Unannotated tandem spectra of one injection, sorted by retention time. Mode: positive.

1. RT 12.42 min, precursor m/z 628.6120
283.2549(11)
307.2591(7)
309.2753(9)
319.1947(7)
321.3272(32)
322.3325(7)
411.3559(57)
412.3625(15)
560.5044(17)
628.6082(100)

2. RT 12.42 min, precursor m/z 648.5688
239.1223(3)
255.2291(8)
297.2763(3)
337.1028(100)
338.1064(11)

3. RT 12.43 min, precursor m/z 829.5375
226.9470(14)
262.2481(14)
307.2672(10)
513.3862(9)
549.4091(12)
761.5541(100)
762.5558(46)
764.5609(10)
826.5734(9)
827.6513(28)

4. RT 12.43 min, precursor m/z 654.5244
153.0875(3)
183.0985(3)
309.2716(4)
317.1742(2)
337.1020(100)
338.1055(45)
339.1062(4)
651.4929(4)
651.5558(6)
652.5571(5)

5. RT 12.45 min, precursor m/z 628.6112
283.2615(30)
307.2545(11)
309.2765(12)
319.1898(12)
321.3292(27)
411.3587(49)
411.4042(9)
412.3708(15)
560.4981(32)
628.6099(100)

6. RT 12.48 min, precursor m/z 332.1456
105.0292(60)
119.0471(3)
149.0556(100)
149.1255(3)
150.0589(15)
167.0774(3)
199.1325(4)
240.2643(2)
316.1638(3)

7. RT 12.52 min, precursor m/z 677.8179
233.1693(6)
337.1022(48)
338.1073(10)
365.1348(100)
366.1374(22)
551.3251(7)
607.3929(18)
607.5472(3)
663.4523(48)
664.4550(10)

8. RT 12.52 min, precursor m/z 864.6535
405.2862(12)
419.2778(11)
425.3768(11)
513.3889(12)
795.6310(18)
805.6235(14)
861.6639(27)
861.7354(13)
862.7757(13)
864.6556(100)

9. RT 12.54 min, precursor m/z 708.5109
365.1362(100)
366.1390(20)
495.2652(15)
551.3272(29)
552.3333(9)
607.3899(39)
608.3981(11)
663.4549(31)
664.4544(13)
687.1342(6)

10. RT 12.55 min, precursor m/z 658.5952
309.2765(100)
310.2822(17)
317.1681(18)
337.0958(6)
343.2197(8)
551.3353(16)
655.5284(11)
655.6166(7)
656.4517(11)
656.5212(10)

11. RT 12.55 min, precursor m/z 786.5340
87.0320(5)
123.0912(6)
124.0827(100)
125.0781(7)
184.0685(19)
445.2364(9)
783.5260(7)
783.6287(26)
783.8622(6)
784.6223(10)

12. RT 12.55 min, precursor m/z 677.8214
337.1020(25)
338.1048(6)
365.1341(60)
366.1382(10)
551.3293(14)
552.3267(2)
607.3913(44)
608.3949(13)
663.4533(100)
664.4547(27)

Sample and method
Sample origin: Homo sapiens
Acquired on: maXis
Study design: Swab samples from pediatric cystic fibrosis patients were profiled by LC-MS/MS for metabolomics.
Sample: method: maXis LC-MS/MS; clinical group: pediatric cystic fibrosis
Project: Pediatric CF samples
Tags: Cystic fibrosis, pediatric
